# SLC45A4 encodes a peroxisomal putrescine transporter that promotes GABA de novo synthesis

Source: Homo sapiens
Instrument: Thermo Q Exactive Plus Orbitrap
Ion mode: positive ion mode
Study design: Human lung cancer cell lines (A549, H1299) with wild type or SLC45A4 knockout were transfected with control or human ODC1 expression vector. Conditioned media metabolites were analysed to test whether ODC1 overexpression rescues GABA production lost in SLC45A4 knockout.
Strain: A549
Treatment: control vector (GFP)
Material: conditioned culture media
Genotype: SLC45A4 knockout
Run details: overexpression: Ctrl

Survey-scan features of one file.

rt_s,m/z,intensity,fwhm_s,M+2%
290,144.102,3.4e5,11,-
294,578.906,6.2e5,2,-
294,104.107,9.5e6,8,-
296,118.087,1.1e7,11,-
296,176.139,5.8e5,12,-
298,554.906,2.5e6,2,4
298,571.932,1.6e6,2,4
298,537.879,7.0e5,2,-
298,578.906,5.0e5,2,-
298,552.910,4.1e5,2,-
298,569.937,3.1e5,2,-
301,554.906,2.0e6,2,-
301,571.932,1.3e6,2,-
301,537.878,5.8e5,2,-
301,578.906,4.7e5,2,-
305,137.071,4.8e6,7,-
305,572.935,3.1e5,3,-
305,552.910,4.3e5,3,-
309,554.906,2.4e6,3,4
309,571.932,1.5e6,3,-
309,537.879,6.6e5,3,-
309,578.906,5.5e5,3,-
309,569.937,2.8e5,3,-
312,571.932,1.4e6,2,-
312,569.937,2.9e5,2,-
312,215.125,2.8e5,57,-
313,187.058,2.6e5,5,-
315,130.159,2.6e5,7,-
315,183.085,3.0e5,12,-
316,165.055,3.1e5,12,-
316,136.076,3.0e5,12,-
317,182.081,3.0e6,12,-
317,181.994,4.7e5,116,-
317,388.254,3.1e5,26,-
319,137.071,4.2e6,5,-
323,217.105,4.8e5,28,-
323,173.078,5.6e5,59,-
323,164.128,2.7e5,12,-
326,222.055,3.0e5,48,-
327,181.028,3.0e6,49,-
327,165.051,8.7e5,48,-
327,200.023,5.6e5,47,-
327,104.993,4.8e5,29,-
327,241.050,3.9e5,46,-
327,222.005,3.1e5,22,-
328,114.078,7.4e6,8,-
328,140.002,6.3e5,48,-
329,118.087,1.0e7,43,-
330,72.082,3.9e5,11,-
331,157.134,3.4e6,177,-
334,114.103,3.0e5,51,-
334,126.022,7.0e5,9,-
336,122.081,1.5e7,8,-
336,104.071,6.0e5,8,-
337,158.137,3.0e5,74,-
338,106.087,4.6e5,9,-
339,164.113,1.8e6,6,-
339,419.275,4.6e5,20,-
341,102.078,2.7e5,8,-
342,176.139,8.9e5,36,-
343,265.112,3.9e6,8,4
343,116.071,1.4e7,12,-
343,122.072,4.7e5,9,-
345,203.223,2.6e6,28,-
345,160.901,6.8e5,9,-
345,277.105,4.2e5,11,-
346,136.940,5.6e6,7,16
346,94.930,1.6e6,7,-
346,120.966,7.4e5,9,-
346,156.042,6.1e5,9,-
346,234.917,5.3e5,6,-
346,218.943,4.3e5,6,-
346,79.990,4.0e5,11,-
346,152.203,2.7e5,29,-
346,176.875,1.2e6,7,-
346,233.079,9.5e5,10,-
346,189.052,7.7e5,11,7
346,178.873,2.6e5,7,-
346,165.930,2.7e5,9,-
347,204.226,3.0e5,27,-
347,400.181,2.7e5,12,-
349,399.178,1.4e6,13,-
350,219.027,2.6e5,7,-
352,315.018,1.2e6,4,16
352,224.018,6.8e5,12,-
352,299.044,1.0e6,7,-
354,354.169,5.2e5,5,-
354,537.143,2.8e5,6,13
354,277.062,5.8e7,6,11
354,477.205,2.2e6,5,8
354,360.180,5.3e5,11,-
354,419.275,4.6e5,13,-
354,131.118,2.8e5,9,-
355,239.106,4.7e7,7,4
355,297.159,5.9e6,7,9
355,298.154,5.0e6,7,1
355,515.161,1.8e6,4,16
355,247.167,6.6e5,67,-
355,274.038,3.7e5,5,-
355,240.104,3.2e5,7,-
